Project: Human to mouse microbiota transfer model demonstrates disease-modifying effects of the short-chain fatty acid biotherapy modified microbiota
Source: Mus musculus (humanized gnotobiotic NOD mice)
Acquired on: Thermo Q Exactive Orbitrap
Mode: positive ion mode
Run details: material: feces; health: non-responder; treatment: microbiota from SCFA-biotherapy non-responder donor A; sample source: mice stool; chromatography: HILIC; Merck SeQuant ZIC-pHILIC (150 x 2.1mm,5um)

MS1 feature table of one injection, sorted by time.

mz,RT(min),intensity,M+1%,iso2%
344.2280,4.47,2.3e6,-,-
459.3831,4.47,1.4e6,-,-
359.2793,4.47,1.0e6,-,-
476.2754,4.47,1.0e6,-,-
600.3216,4.47,9.9e5,-,-
449.2844,4.47,9.2e5,-,-
490.3547,4.48,9.9e5,-,-
502.3241,4.48,9.4e5,-,-
455.3501,4.50,2.5e6,-,-
289.2935,4.50,2.2e6,-,-
491.3739,4.50,1.8e6,-,-
517.3031,4.50,1.4e6,-,-
472.3504,4.50,1.3e6,-,-
439.3023,4.50,1.0e6,-,-
474.3636,4.50,9.2e5,-,-
482.3606,4.51,2.4e6,-,-
531.3123,4.51,1.8e6,-,-
373.2584,4.51,1.3e6,-,-
614.2317,4.51,1.1e6,-,-
499.2913,4.51,9.8e5,-,-
423.3191,4.51,9.4e5,-,-
321.1480,4.53,2.9e6,-,-
392.2184,4.53,1.9e6,-,-
191.0854,4.53,1.4e6,-,-
529.2955,4.53,9.0e5,-,-
439.3574,4.54,1.8e6,-,-
375.2743,4.54,1.8e6,-,-
303.1360,4.54,9.8e5,-,-
425.2877,4.54,9.3e5,-,-
362.2099,4.54,9.1e5,-,-
427.2660,4.56,1.7e6,-,-
263.1421,4.56,1.4e6,-,-
300.2020,4.57,2.5e6,24,-
114.0916,4.57,1.9e6,-,-
335.2222,4.57,1.3e6,-,-
371.2424,4.57,1.1e6,-,-
368.2180,4.57,9.0e5,-,-
407.2028,4.59,1.4e6,-,-
357.2057,4.59,1.2e6,-,-
319.1903,4.59,1.0e6,-,-
285.1823,4.59,1.0e6,-,-
249.1490,4.59,9.4e5,-,-
244.2020,4.59,9.0e5,-,-
549.3242,4.60,1.4e6,-,-
274.2746,4.60,1.4e6,-,-
561.3288,4.60,1.2e6,-,-
456.2978,4.60,1.1e6,-,-
181.1228,4.60,9.1e5,-,-
428.2655,4.62,4.3e6,25,-
416.1707,4.62,4.2e6,30,-
231.1708,4.62,3.9e6,-,-
306.1340,4.62,2.2e6,-,-
377.2904,4.62,1.3e6,-,-
432.1658,4.62,1.1e6,-,-
362.1239,4.62,9.1e5,-,-
255.0868,4.62,8.7e5,-,-
239.1497,4.64,2.2e6,-,-
272.1134,4.64,1.4e6,-,-
450.1767,4.64,1.2e6,-,-
336.1444,4.64,8.8e5,-,-
256.1761,4.65,2.0e6,-,-
351.2162,4.65,1.2e6,-,-
448.2810,4.67,2.9e6,-,-
621.3141,4.67,2.6e6,43,-
599.4027,4.67,1.5e6,-,-
429.2477,4.67,1.3e6,-,-
350.2075,4.67,1.2e6,-,-
430.2796,4.67,1.1e6,-,-
406.2798,4.67,9.8e5,-,-
315.1937,4.67,9.4e5,-,-
603.3035,4.68,3.5e6,48,-
468.3093,4.68,3.3e6,-,-
541.2666,4.68,3.2e6,-,-
311.2223,4.68,3.1e6,-,-
460.2917,4.68,3.0e6,-,-
542.2714,4.68,2.9e6,26,-
319.1661,4.68,2.9e6,-,-
327.2175,4.68,2.9e6,-,-
450.2971,4.68,2.4e6,-,-
609.3283,4.68,2.3e6,-,-
402.2505,4.68,1.6e6,37,-
504.2938,4.68,1.6e6,-,-
466.2907,4.68,1.4e6,-,-
349.2590,4.68,1.4e6,-,-
334.1776,4.68,1.3e6,-,-
406.2326,4.68,1.2e6,-,-
492.2351,4.68,1.2e6,-,-
332.2190,4.68,1.2e6,-,-
410.2548,4.68,1.1e6,-,-
405.2654,4.68,1.1e6,-,-
650.3409,4.68,1.0e6,-,-
310.2102,4.68,1.0e6,-,-
361.2218,4.68,9.2e5,-,-
519.3539,4.70,4.0e6,-,-
607.3141,4.70,2.7e6,40,-
347.2435,4.70,2.5e6,-,-
412.2414,4.70,2.3e6,-,-
378.2496,4.70,2.2e6,-,-
345.2272,4.70,2.0e6,-,-
364.2699,4.70,2.0e6,-,-
369.2269,4.70,1.7e6,-,-
414.2510,4.70,1.6e6,-,-
556.3014,4.70,1.2e6,-,-
547.3110,4.70,1.2e6,-,-
458.2761,4.70,1.1e6,-,-
479.2514,4.70,1.1e6,-,-
328.2221,4.70,1.1e6,-,-
400.2346,4.70,1.1e6,-,-
384.2382,4.70,1.0e6,-,-
496.3077,4.70,1.0e6,-,-
490.2838,4.70,9.9e5,-,-
451.2082,4.70,9.2e5,-,-
587.3454,4.71,2.3e6,-,-
375.3299,4.73,1.1e6,-,-
555.3079,4.73,8.9e5,-,-
228.1794,4.76,9.3e5,-,-
338.2778,4.76,9.1e5,-,-
520.3373,4.77,3.2e6,-,-
472.3505,4.77,1.6e6,-,-
430.3774,4.77,9.1e5,-,-
374.3278,4.79,4.7e6,-,-
310.2746,4.79,1.0e6,-,-
535.3241,4.80,1.4e6,-,-
226.1807,4.80,9.3e5,-,-
377.2675,4.82,1.3e6,-,-
502.3555,4.82,1.2e6,-,-
510.3559,4.82,9.9e5,-,-
538.2823,4.83,1.7e6,-,-
459.3822,4.83,1.2e6,-,-
417.3368,4.83,9.5e5,-,-
506.3520,4.83,9.2e5,-,-
368.2436,4.83,8.7e5,-,-
471.3473,4.85,4.1e6,-,-
520.3652,4.85,3.8e6,31,-
442.3770,4.85,3.1e6,18,-
501.3230,4.85,2.9e6,-,-
413.3784,4.85,2.1e6,-,-
491.3740,4.85,2.1e6,28,-
550.3401,4.85,9.9e5,-,-
341.1707,4.86,3.7e6,-,-
536.3601,4.86,2.1e6,-,-
480.2776,4.86,1.3e6,-,-
339.2897,4.86,9.0e5,-,-
279.1715,4.88,3.8e6,-,-
498.2893,4.88,1.6e6,37,-
481.3125,4.88,9.7e5,-,-
424.3068,4.89,3.4e6,32,-
413.1738,4.89,2.3e6,-,-
517.3158,4.89,1.9e6,-,-
319.1291,4.89,1.4e6,-,-
305.1869,4.89,1.1e6,-,-
299.1031,4.89,9.6e5,-,-
423.2749,4.91,4.4e6,-,-
391.2878,4.91,2.5e6,-,-
460.2912,4.91,2.1e6,-,-
388.1879,4.91,1.6e6,-,-
355.2643,4.91,1.5e6,-,-
549.3239,4.91,1.3e6,-,-
431.2802,4.91,1.2e6,-,-
377.2323,4.91,1.2e6,-,-
361.1506,4.91,1.1e6,-,-
167.1071,4.91,9.3e5,-,-
330.2389,4.91,9.2e5,-,-
232.0974,4.91,8.9e5,-,-
338.2092,4.91,8.7e5,-,-
411.2379,4.92,3.2e6,-,-
332.2198,4.92,1.8e6,-,-
373.2753,4.92,1.8e6,-,-
407.2389,4.92,1.7e6,33,-
350.1742,4.92,1.6e6,-,-
504.2935,4.92,1.6e6,-,-
360.2379,4.92,1.5e6,-,-
395.2436,4.92,1.5e6,-,-
407.2803,4.92,1.5e6,-,-
367.2105,4.92,1.4e6,-,-
343.1877,4.92,1.3e6,-,-
477.2719,4.92,1.3e6,-,-
394.2278,4.92,1.3e6,-,-
350.2074,4.92,1.2e6,-,-
257.1755,4.92,9.8e5,-,-
362.2084,4.92,9.1e5,-,-
468.2141,4.92,9.0e5,-,-
311.2222,4.94,3.0e6,-,-
336.1928,4.94,2.8e6,-,-
337.1768,4.94,2.8e6,-,-
321.1456,4.94,2.7e6,-,-
302.2089,4.94,2.3e6,-,-
349.2592,4.94,2.2e6,-,-
375.2169,4.94,2.1e6,-,-
362.1723,4.94,2.0e6,-,-
265.1554,4.94,1.9e6,-,-
630.3002,4.94,1.9e6,-,-
300.1808,4.94,1.9e6,-,-
303.1920,4.94,1.8e6,-,-
316.2244,4.94,1.8e6,-,-
389.1703,4.94,1.7e6,-,-
385.2223,4.94,1.6e6,-,-
344.2284,4.94,1.6e6,-,-
285.1821,4.94,1.6e6,-,-
404.2644,4.94,1.5e6,-,-
